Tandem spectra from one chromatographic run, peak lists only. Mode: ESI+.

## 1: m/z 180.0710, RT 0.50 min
33-100%: 120.081 134.098 135.104. 8-33%: 107.074 121.087 122.096 136.111. 0-8%: 79.056 79.060 91.054 94.065 95.062 105.036 106.062 107.058 107.069 107.082 108.081 110.032 122.058 122.103 133.025 133.034 135.029 135.055 136.119 149.067 151.056 151.068 162.085 162.097 163.085 163.098 164.070 165.076 165.085.

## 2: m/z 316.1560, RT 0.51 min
33-100%: 112.111 112.119. 8-33%: 87.057 98.100 100.039 100.109 113.118 114.055 114.063 128.034 133.058 133.066 140.144 145.057 145.068 158.043 184.130 299.159. 0-8%: 95.059 102.053 114.101 116.067 128.042 140.155 146.043 152.106 159.075 168.080 168.100 170.049 175.112 184.141 186.055 198.046 234.095 285.187.

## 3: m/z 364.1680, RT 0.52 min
33-100%: 214.144. 8-33%: 132.065 215.148 346.186. 0-8%: 73.030 232.158 347.188.

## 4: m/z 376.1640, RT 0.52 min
33-100%: 244.155. 8-33%: 226.143 245.156. 0-8%: 98.040 110.076 144.063 226.157 227.149.

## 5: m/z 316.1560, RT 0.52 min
33-100%: 112.112. 8-33%: 113.115 128.036 133.060 140.145 145.060 184.133. 0-8%: 83.088 95.064 98.095 99.053 102.055 111.063 114.059 115.049 133.068 138.128 158.043 170.026 175.066 175.078 180.100 184.141 189.024 189.036 199.116 201.160 202.156 205.087 228.055 230.095 244.117 257.191 298.073 299.164 300.156.

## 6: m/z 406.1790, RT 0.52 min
33-100%: 244.154. 8-33%: 226.146 245.157. 0-8%: 97.028 112.116 144.065 162.085 169.103 178.126 258.130.

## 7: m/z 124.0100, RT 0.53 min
33-100%: 78.034 80.051. 8-33%: 77.038 79.038 79.051 79.056 80.056 81.053 96.061 106.068. 0-8%: 67.036 82.061 82.066 83.058 83.067 93.044 94.070 95.070 96.048 106.027 107.063 108.047 108.062 109.047 109.057 110.066 122.024 122.031.

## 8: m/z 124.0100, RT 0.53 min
33-100%: 78.033 80.050 80.055. 8-33%: 66.053 77.040 79.054 81.060. 0-8%: 51.019 53.038 53.054 68.013 79.036 79.041 80.881 81.051 92.048 94.030 94.066 95.065 96.046 96.069 96.074 96.087 97.074 106.027 106.066 109.045 122.021.

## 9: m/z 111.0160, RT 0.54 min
33-100%: 55.050 68.997 70.064 81.033 82.055 83.013 83.046 85.031 94.056 94.066 96.038. 8-33%: 70.033 79.054 80.037 95.064 109.029.

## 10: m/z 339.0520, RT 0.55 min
33-100%: 134.061 162.056. 8-33%: 255.100. 0-8%: 84.077 106.064 116.082 121.083 132.044 136.939 144.064 144.069 146.057 152.083 160.040 160.068 163.051 163.058 164.073 187.064 188.037 195.086 213.083 267.172.

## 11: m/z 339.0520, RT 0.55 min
33-100%: 134.060 162.056. 8-33%: 163.066. 0-8%: 70.035 83.062 102.055 104.107 106.071 114.055 116.071 116.078 116.084 119.057 132.042 135.062 136.071 136.078 137.124 140.081 144.062 160.033 163.081 188.034 196.061 200.088 200.098 210.071 210.085 213.089 225.099 227.112 237.129 268.177 279.138 285.121.

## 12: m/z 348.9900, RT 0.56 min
33-100%: 171.044 187.002 215.035. 8-33%: 112.102 128.010 133.058 144.969 156.020 159.006 169.028 172.052 173.999 184.984 189.960 189.973 199.041 200.011 201.014 246.019 259.021 261.037 261.059 271.126. 0-8%: 126.092 148.105 167.013 169.972 173.023 173.037 174.009 189.020 216.042 231.027 236.193 303.012 305.022.

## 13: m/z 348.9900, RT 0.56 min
33-100%: 171.043 215.032. 8-33%: 112.101 140.998 145.982 159.008 169.030 173.024 184.988 187.003 189.970 200.009 201.014 246.016 259.024 261.036 305.032. 0-8%: 143.019 144.967 145.975 147.088 153.049 157.027 160.001 169.018 173.999 187.015 189.960 213.013 216.027 216.039 246.002 257.023 259.047 260.032 303.032.

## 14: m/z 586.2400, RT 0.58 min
33-100%: 244.156 568.259. 8-33%: 165.075 211.071 229.085 266.112 325.850 394.961 394.989 408.197 569.257 569.275. 0-8%: 96.042 113.112 166.052 167.095 178.128 199.068 211.089 215.122 240.025 245.150 259.077 287.053 289.099 347.053 376.891 376.911 376.927 392.981 395.062 401.173 406.210 424.233 478.490 569.169.

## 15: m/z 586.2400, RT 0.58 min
33-100%: 244.157 568.261. 8-33%: 81.037 150.058 165.068 194.044 211.071 211.082 215.057 227.157 229.079 245.158 358.983 372.023 396.077 568.286. 0-8%: 141.013 173.046 177.103 201.909 209.004 217.089 234.042 243.029 271.072 273.085 280.985 336.059 360.154 370.126 409.160 420.068 428.217 429.997 457.001 569.269.

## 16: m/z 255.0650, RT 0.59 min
33-100%: 124.040 124.047 183.120. 8-33%: 77.036 94.028 95.040 96.053 107.054 108.042 110.062 111.097 112.109 114.060 118.047 120.071 122.058 134.067 137.075 142.059 146.065 154.074 155.087 175.106 183.109 184.102 196.070 199.115. 0-8%: 58.931 98.026 103.038 110.098 122.960 136.074 152.118 162.963 208.134.

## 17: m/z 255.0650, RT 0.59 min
33-100%: 124.038. 8-33%: 96.044 96.051 118.050 119.069 120.044 122.062 126.065 138.056 154.084 183.105 183.117 184.132. 0-8%: 81.038 81.075 85.028 95.052 103.007 106.059 107.049 107.084 111.056 112.112 124.115 125.088 126.053 136.982 141.069 143.087 148.059 152.015 184.102 188.096 195.078 220.118 237.155.

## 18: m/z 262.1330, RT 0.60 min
33-100%: 244.153. 8-33%: 97.029 112.111 144.066 162.077 226.144 245.157. 0-8%: 83.087 96.044 101.044 115.038 127.036 127.043 130.048 130.057.

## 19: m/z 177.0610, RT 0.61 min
33-100%: 72.045. 8-33%: 56.048 56.054 74.060 76.055 77.036 91.053 96.058 107.060 117.065 132.071. 0-8%: 56.044 69.032 75.067 76.043 76.049 77.047 77.055 80.049 84.040 84.044 86.028 95.057 99.011 101.086 102.053 104.065 104.997 113.007 115.052 118.050 130.069 131.066 132.084 146.056 148.036.

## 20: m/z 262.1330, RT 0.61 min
33-100%: 244.154. 8-33%: 97.029 112.113 144.066 162.076 226.144 245.158. 0-8%: 69.037 83.084 96.045 115.039 127.040 130.050 145.050.

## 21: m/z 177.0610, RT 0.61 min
33-100%: 72.042 72.050. 8-33%: 56.053 58.042 74.061 76.051 76.058 89.038 106.007 118.047 118.055 118.065 121.064 131.061 132.061 133.037 135.107 145.087 148.032 150.051. 0-8%: 61.038 74.055 75.024 76.046 85.026 98.992 100.077 102.052 102.091 104.050 107.064 107.083 108.051 114.086 115.061 118.042.

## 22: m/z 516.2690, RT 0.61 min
33-100%: 281.146. 8-33%: 281.160 282.157. 0-8%: 70.066 145.055 151.092 158.067 183.030 186.086 214.082 214.102 234.095 237.033 239.055 249.094 250.080 255.142 258.944 270.994 271.050 283.164 296.056 321.091 324.087 346.206 386.001 416.063 419.102 441.087 456.097 473.272.

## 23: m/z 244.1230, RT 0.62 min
33-100%: 97.029 115.041 144.065. 8-33%: 69.030 96.043 96.050 98.062 99.047 125.073 127.037 171.076 171.088. 0-8%: 55.057 60.046 69.036 84.043 84.053 85.029 87.052 91.054 95.052 100.114 108.079 112.053 112.109 114.055 125.033 125.078 126.051 126.060 126.071 127.044 130.058 145.066 162.073 173.067.

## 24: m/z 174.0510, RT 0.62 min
33-100%: 70.065 70.070 82.065. 8-33%: 96.042 96.049 99.011 114.055 128.072. 0-8%: 55.055 68.051 69.035 70.028 71.013 71.049 71.053 81.074 83.071 86.062 86.067 87.008 88.038 97.050 99.059 102.931 111.041 111.047 112.075 112.085 114.105 116.033 127.042 129.048 130.030 130.038 130.100 158.062.

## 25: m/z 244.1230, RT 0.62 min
33-100%: 97.029 144.066. 8-33%: 69.036 83.087 83.094 96.046 98.062 112.110 112.115 115.038 124.113 126.066 127.042 143.080 162.076 171.079 201.090 226.147. 0-8%: 69.056 72.042 84.046 85.030 100.116 102.054 114.056 114.062 115.049 125.072 126.054 145.074 170.120 182.156 214.126 227.119 227.136 227.165.

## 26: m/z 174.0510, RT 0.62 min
33-100%: 70.065 82.063 114.056 128.076. 8-33%: 55.055 73.080 82.069 82.072 85.027 86.034 96.046 100.077 115.063. 0-8%: 52.993 53.003 56.047 60.990 70.030 71.011 81.072 83.073 84.080 96.039 101.114 111.041 116.036 116.048 116.074 117.049 129.071 129.102 130.097 130.103 132.046 146.069 158.103.

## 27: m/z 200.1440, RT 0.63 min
33-100%: 112.112. 8-33%: 84.054 98.104 113.115 127.091 136.030 140.107 160.020 183.033. 0-8%: 55.056 69.019 71.055 77.038 80.049 83.089 87.049 96.936 97.948 102.095 103.050 107.055 107.066 110.097 114.959 118.914 119.062 126.050 126.061 128.071 133.035 142.057 142.070 156.082 165.093 174.082 182.150.

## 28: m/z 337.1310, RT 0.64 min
33-100%: 84.082 112.076 114.057 150.097 253.120. 8-33%: 70.063 70.069 87.046 109.033 112.069 114.093 115.104 128.070 130.042 130.050 134.023 147.068 149.083 160.041 162.061 169.065 170.089 177.104 179.095 187.105 188.989 194.087 194.147 203.120 205.093 207.087 211.071 218.070 254.123 267.176 279.090.

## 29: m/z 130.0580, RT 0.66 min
33-100%: 84.079. 8-33%: 77.037 82.072 84.044 84.086 85.050 85.078. 0-8%: 56.048 68.052 71.068 77.045 79.057 81.066 84.050 91.040 103.050 103.058.

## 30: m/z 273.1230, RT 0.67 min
33-100%: 76.050 118.048 160.072 172.109 177.099 255.147. 8-33%: 70.065 72.045 84.083 95.068 96.075 97.063 97.071 99.060 110.056 112.049 112.056 114.061 114.066 116.083 117.069 118.060 120.064 125.074 135.071 145.059 151.005 154.104 156.070 157.077 159.089 162.092 181.989 198.127 213.122 256.170.

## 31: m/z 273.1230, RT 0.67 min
33-100%: 76.051 97.066 114.073 118.051 160.070 172.105 172.115 177.100. 8-33%: 69.072 74.025 74.066 88.036 96.083 97.073 99.052 108.054 113.071 114.054 116.081 128.076 135.076 140.045 154.096 159.093 160.081 163.095 169.061 171.089 193.125 196.137 228.099 228.137 228.148 255.098 255.146 273.121.

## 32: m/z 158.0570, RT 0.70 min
33-100%: 70.066. 8-33%: 71.071 112.051 112.074 116.072. 0-8%: 53.038 58.064 67.054 68.048 68.052 69.033 72.059 77.036 81.072 82.053 84.052 84.080 84.087 95.063 96.055 99.051 100.073 104.051 110.078 110.097 111.044 112.066 112.081 112.110 112.127 113.070 116.078 130.059 131.075 132.085 145.070.

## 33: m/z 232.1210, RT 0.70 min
33-100%: 72.045 81.071 99.047 112.074 114.063 114.073 130.066 132.066 146.060 160.073 169.081 214.148. 8-33%: 74.026 79.055 79.060 83.088 84.046 84.084 85.028 88.044 98.057 98.063 105.069 107.049 108.081 115.054 123.080 130.058 133.067 142.063 151.077 154.059 154.085 158.061 159.096 168.109.

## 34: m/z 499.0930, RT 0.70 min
33-100%: 151.984 241.032. 8-33%: 195.025 231.045 249.054. 0-8%: 122.029 130.048 153.997 154.006 177.999 186.020 199.069 199.078 242.027 242.041 251.067 251.080 253.122 265.030 307.041 352.069 370.070.

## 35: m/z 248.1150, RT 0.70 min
33-100%: 212.131 230.139. 8-33%: 70.063 72.043 73.088 81.072 84.045 87.048 88.041 96.044 99.043 114.051 114.058 115.040 116.109 118.073 128.060 128.079 129.045 130.098 131.054 132.064 132.072 145.051 149.072 159.086 160.081 172.093 172.102 176.102 184.053 194.112 213.145 228.095 230.082 230.148.

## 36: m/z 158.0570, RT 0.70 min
33-100%: 70.063 70.070. 8-33%: 82.065 83.058 86.052 95.061 112.047. 0-8%: 69.036 71.062 72.040 73.046 84.040 84.047 85.073 94.067 95.974 97.083 98.059 98.074 98.099 103.051 105.069 107.063 112.024 112.062 112.092 112.110 113.050 113.073 115.059 116.074 117.059 125.069 131.072 140.078 143.076.

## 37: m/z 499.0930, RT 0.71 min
33-100%: 231.042 241.032. 8-33%: 151.985 249.054. 0-8%: 120.012 122.027 154.003 177.999 186.019 195.018 195.028 199.075 233.063 242.032 251.071 265.025 265.038 307.039 307.054 352.064 370.075.

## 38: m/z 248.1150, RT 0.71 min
33-100%: 212.128 230.139. 8-33%: 72.080 81.068 81.074 82.060 85.033 87.046 96.053 100.078 106.031 106.035 110.055 114.058 117.065 119.034 120.043 126.090 130.083 130.097 132.067 136.104 138.011 145.034 159.084 168.035 172.095 186.018 232.173. 0-8%: 98.075 107.059 110.072 126.047 139.028 168.082 172.081.

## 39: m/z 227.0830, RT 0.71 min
33-100%: 126.067. 8-33%: 95.057 95.066 109.064 137.070 156.065 156.090. 0-8%: 56.047 66.034 81.049 84.049 96.063 99.068 102.056 102.062 108.058 109.080 110.066 112.038 112.075 112.114 112.119 114.095 122.027 127.070 135.012 153.067 156.072 157.071 162.061 163.091 168.085 169.047 169.088 182.088 182.119.

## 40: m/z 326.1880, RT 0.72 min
33-100%: 126.066. 8-33%: 109.064 227.115. 0-8%: 127.070 128.082 150.126 150.134.

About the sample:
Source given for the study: cover crops
Preparation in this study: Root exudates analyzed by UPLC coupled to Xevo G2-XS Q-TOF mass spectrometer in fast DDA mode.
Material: root exudate
Project: CoverCrop RootExudates LCMS/MS DDA
Repository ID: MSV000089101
